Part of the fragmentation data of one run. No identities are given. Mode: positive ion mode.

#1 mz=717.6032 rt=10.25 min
m/z, Relative intensity
109.0999, 0.031
184.0735, 0.153
239.2365, 0.032
285.2451, 0.054
411.3512, 0.096
412.3516, 0.036
433.3343, 0.063
439.3802, 0.095
440.3772, 0.027
461.3607, 0.034
575.5005, 0.090
577.5218, 0.271
578.5201, 0.103
579.5326, 0.092
580.5406, 0.060
601.5175, 0.076
603.5474, 0.070
717.6021, 1.000

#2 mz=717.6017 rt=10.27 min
m/z, Relative intensity
109.1018, 0.046
184.0739, 0.186
264.2671, 0.034
265.2582, 0.034
411.3491, 0.105
412.3564, 0.046
433.3289, 0.104
439.3794, 0.095
440.3780, 0.033
575.5099, 0.078
577.5246, 0.299
578.5225, 0.062
579.5354, 0.103
580.5396, 0.040
601.5149, 0.054
603.5304, 0.062
605.5462, 0.051
717.6014, 1.000

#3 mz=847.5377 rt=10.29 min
m/z, Relative intensity
123.0562, 0.018
146.9848, 0.006
175.1504, 0.006
184.0745, 0.054
243.0807, 0.006
359.2603, 0.008
361.2746, 0.011
362.2758, 0.006
523.3266, 0.010
543.2927, 0.087
544.2933, 0.016
545.3088, 0.104
546.3146, 0.026
843.6957, 0.018
844.6118, 0.008
844.7034, 0.022
845.5163, 0.010
847.5347, 1.000

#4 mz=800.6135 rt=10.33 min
m/z, Relative intensity
86.0972, 0.021
146.9819, 0.025
184.0736, 1.000
185.0778, 0.033
263.2410, 0.025
659.6003, 0.371
660.6022, 0.168
661.6077, 0.035
788.6093, 0.020
797.5161, 0.047
798.5252, 0.049

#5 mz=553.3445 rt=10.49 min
m/z, Relative intensity
187.1504, 0.026
216.1749, 0.023
282.2764, 0.041
441.2180, 0.137
442.2179, 0.042
497.2794, 1.000
498.2852, 0.337
499.2856, 0.091
550.4473, 0.070
550.5384, 0.026
550.5936, 0.278
550.6234, 0.212
551.3530, 0.083
551.4482, 0.023
551.6107, 0.111

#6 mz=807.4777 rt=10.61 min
m/z, Relative intensity
146.9822, 0.128
184.0735, 1.000
185.0771, 0.056
195.0032, 0.189
401.2676, 0.057
423.2515, 0.117
424.2554, 0.040
605.5519, 0.047
627.5345, 0.106
628.5359, 0.027
635.4660, 0.155
636.4717, 0.063
653.4738, 0.028
751.5269, 0.128
752.5327, 0.039
804.5787, 0.405
805.5801, 0.235
807.4787, 0.261

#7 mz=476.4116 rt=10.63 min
m/z, Relative intensity
97.1014, 0.047
151.0739, 0.203
165.0544, 0.145
165.0920, 0.051
167.0707, 1.000
168.0719, 0.108
177.0907, 0.068
179.0712, 0.105
181.0842, 0.050
193.0870, 0.127
203.1091, 0.055
207.1008, 0.171
217.1239, 0.057
221.1154, 0.074
235.1313, 0.089
431.3522, 0.642
432.3553, 0.328
473.3528, 0.045

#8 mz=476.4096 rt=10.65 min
m/z, Relative intensity
95.0868, 0.056
151.0755, 0.256
165.0538, 0.137
165.0900, 0.063
167.0704, 1.000
168.0739, 0.122
179.0712, 0.096
181.0845, 0.059
189.0844, 0.053
193.0865, 0.138
195.0999, 0.048
203.1078, 0.070
207.1000, 0.150
217.1206, 0.077
221.1174, 0.131
235.1342, 0.065
431.3511, 0.812
432.3591, 0.234

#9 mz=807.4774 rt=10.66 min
m/z, Relative intensity
146.9818, 0.194
184.0736, 1.000
185.0772, 0.051
195.0027, 0.353
401.2692, 0.087
423.2506, 0.288
424.2556, 0.069
605.5495, 0.113
627.5308, 0.165
635.4636, 0.324
636.4681, 0.167
637.4725, 0.041
653.4771, 0.049
751.5273, 0.157
752.5280, 0.059
804.5786, 0.578
805.5815, 0.345
807.4800, 0.469

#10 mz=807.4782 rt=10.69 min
m/z, Relative intensity
146.9824, 0.127
184.0733, 1.000
185.0774, 0.027
195.0016, 0.117
313.2703, 0.030
401.2680, 0.047
423.2517, 0.096
424.2545, 0.030
605.5518, 0.057
627.5310, 0.068
628.5358, 0.032
635.4652, 0.112
636.4700, 0.061
751.5264, 0.098
752.5267, 0.033
804.5772, 0.526
805.5816, 0.323
807.4796, 0.208

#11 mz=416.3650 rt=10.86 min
m/z, Relative intensity
122.0729, 0.044
123.0813, 0.037
150.0682, 0.241
151.0755, 1.000
152.0806, 0.134
164.0835, 0.024
177.0904, 0.035
191.1057, 0.178
192.1102, 0.028
205.1207, 0.026
416.3657, 0.278

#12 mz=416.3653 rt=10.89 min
m/z, Relative intensity
123.0790, 0.040
150.0680, 0.134
151.0754, 1.000
152.0803, 0.153
164.0808, 0.037
177.0884, 0.042
191.1068, 0.117
416.3663, 0.260

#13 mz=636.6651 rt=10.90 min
m/z, Relative intensity
179.1411, 0.059
264.2695, 0.073
268.2992, 1.000
269.3044, 0.191
277.2117, 0.056
286.3094, 0.106
339.2839, 0.043
368.3896, 0.244
369.3913, 0.074
615.5136, 0.034
618.6537, 0.207
619.6550, 0.109
620.6060, 0.034
636.6667, 0.134

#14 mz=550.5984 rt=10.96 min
m/z, Relative intensity
121.1018, 0.046
145.1036, 0.044
282.2931, 0.043
298.3138, 0.036
494.0046, 0.053
548.5726, 0.055
550.5948, 1.000

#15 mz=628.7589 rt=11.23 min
m/z, Relative intensity
360.3306, 0.062
380.2499, 0.058
467.3204, 0.064
474.3152, 0.266
475.3246, 0.087
530.3717, 0.152
531.3829, 0.052
586.4376, 0.248
587.4506, 0.059
614.5326, 0.091
621.4138, 0.052
626.4059, 0.066
628.7604, 1.000

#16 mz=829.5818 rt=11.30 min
m/z, Relative intensity
127.0395, 0.013
184.0731, 0.437
185.0781, 0.038
339.2856, 0.023
340.2914, 0.023
523.3218, 0.078
524.3300, 0.042
525.3388, 0.013
547.3293, 0.079
548.3324, 0.019
829.5802, 1.000

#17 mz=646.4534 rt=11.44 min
m/z, Relative intensity
264.2709, 1.000
265.2748, 0.214
282.2811, 0.197
371.2449, 0.223
409.2726, 0.255
409.7728, 0.168
467.3150, 0.231
505.3352, 0.240
621.4232, 0.175
643.5505, 0.197

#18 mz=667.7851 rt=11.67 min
m/z, Relative intensity
117.0916, 0.030
342.2204, 0.027
380.2406, 0.036
409.2684, 0.031
447.2979, 0.045
467.3111, 0.053
525.8694, 0.032
533.3351, 0.027
554.3633, 0.033
563.3766, 0.049
667.7878, 1.000

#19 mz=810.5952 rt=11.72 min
m/z, Relative intensity
146.9829, 0.855
164.9934, 0.115
184.0742, 0.123
423.2509, 0.096
603.5334, 0.100
605.5549, 0.277
606.5535, 0.153
625.5206, 0.219
627.5366, 0.500
628.5375, 0.186
635.4631, 0.091
749.5098, 0.172
750.5180, 0.112
751.5251, 0.543
752.5325, 0.317
807.4774, 0.145
808.5853, 0.430
810.6016, 1.000

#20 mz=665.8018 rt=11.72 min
m/z, Relative intensity
409.2721, 1.000
447.3077, 0.474
475.2855, 0.362
505.3335, 0.504
539.3506, 0.358
651.7787, 0.345

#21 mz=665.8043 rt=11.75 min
m/z, Relative intensity
423.2680, 0.083
439.2031, 0.205
440.2038, 0.081
467.3105, 0.112
495.2148, 0.084
495.2685, 1.000
496.2753, 0.401
551.3289, 0.564
552.3358, 0.279
553.3322, 0.105
607.3852, 0.308
608.3932, 0.172
621.4128, 0.113
651.7725, 0.083
663.4553, 0.162

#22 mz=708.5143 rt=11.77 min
m/z, Relative intensity
439.2026, 0.094
440.2053, 0.037
495.2660, 0.616
496.2706, 0.221
497.2750, 0.039
551.3302, 0.899
552.3334, 0.322
553.3386, 0.078
607.3065, 0.030
607.3911, 0.971
608.3943, 0.427
609.3999, 0.093
663.4553, 1.000
664.4586, 0.486
665.4648, 0.105
705.5453, 0.027
708.5118, 0.057

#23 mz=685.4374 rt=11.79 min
m/z, Relative intensity
609.4000, 0.006
685.4376, 1.000

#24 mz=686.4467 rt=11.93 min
m/z, Relative intensity
452.2810, 0.034
615.4977, 0.064
621.4200, 0.049
671.4563, 0.049
671.7811, 0.034
679.4648, 0.045
684.4523, 0.063
686.4480, 1.000

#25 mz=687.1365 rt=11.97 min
m/z, Relative intensity
157.1248, 0.036
389.2484, 0.045
394.7497, 0.040
439.3815, 0.043
447.2850, 0.042
467.3055, 0.065
505.3352, 0.045
615.5010, 0.069
616.5076, 0.122
617.5082, 0.052
621.4491, 0.036
685.4372, 1.000
687.1346, 0.940

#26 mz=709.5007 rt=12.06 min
m/z, Relative intensity
90.9766, 0.044
495.2708, 0.064
607.3882, 0.056
608.3862, 0.038
641.4347, 0.045
641.5117, 1.000
642.5157, 0.477
643.5184, 0.075
663.4501, 0.066
664.4563, 0.043
687.1352, 0.038
687.4626, 0.049
705.7958, 0.125
706.1397, 0.139
706.4699, 0.156
706.5668, 0.040
706.8094, 0.043
707.4803, 0.047

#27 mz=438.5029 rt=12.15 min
m/z, Relative intensity
436.4915, 0.131
438.5057, 1.000

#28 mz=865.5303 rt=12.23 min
m/z, Relative intensity
533.2566, 0.351
534.2607, 0.119
535.2625, 0.032
591.2573, 0.019
592.2701, 0.310
593.2770, 0.763
594.2800, 0.310
595.2792, 0.046
865.5291, 1.000

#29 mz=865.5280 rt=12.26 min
m/z, Relative intensity
533.2562, 0.358
534.2608, 0.186
590.2449, 0.045
591.2619, 0.082
592.2057, 0.035
592.2681, 0.289
593.2133, 0.048
593.2781, 0.772
594.2794, 0.246
595.2836, 0.052
863.5185, 0.090
865.5271, 1.000

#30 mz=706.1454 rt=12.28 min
m/z, Relative intensity
467.3229, 0.056
551.3162, 0.055
679.4598, 0.062
703.5455, 0.168
704.5402, 0.178
706.1478, 1.000

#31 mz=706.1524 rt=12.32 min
m/z, Relative intensity
175.1323, 0.072
467.2969, 0.072
525.3554, 0.073
703.5399, 0.105
704.5494, 0.206
706.1508, 1.000

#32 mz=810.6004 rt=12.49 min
m/z, Relative intensity
86.0970, 0.159
146.9828, 1.000
195.0035, 0.067
467.2487, 0.060
603.5358, 0.118
605.5531, 0.204
606.5541, 0.118
625.5226, 0.171
626.5242, 0.127
627.5357, 0.390
628.5385, 0.172
749.5155, 0.173
750.5187, 0.116
751.5236, 0.398
752.5295, 0.141
753.5282, 0.129
808.5886, 0.334
810.5962, 0.752

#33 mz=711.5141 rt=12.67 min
m/z, Relative intensity
90.9778, 0.039
643.5292, 1.000
644.5320, 0.574
645.5345, 0.156

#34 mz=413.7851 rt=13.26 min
m/z, Relative intensity
86.0985, 0.088
124.9971, 0.066
163.0143, 0.141
172.9548, 0.057
173.9248, 0.046
184.0756, 0.061
188.9251, 0.072
244.9500, 0.055
246.9884, 0.056
310.8528, 0.050
321.2114, 0.177
339.2221, 1.000
340.2241, 0.169
341.2325, 0.097
342.2364, 0.051
357.2301, 0.397
358.2352, 0.110
359.2477, 0.172

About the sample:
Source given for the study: food metagenome
Acquired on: maXis
Method: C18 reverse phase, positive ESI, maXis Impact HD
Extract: ethanol-water
Material: food
Dataset: GFOP - Food - Plate1-26;28
Keywords: Food, Global FoodOmics, GFOP, Beverage
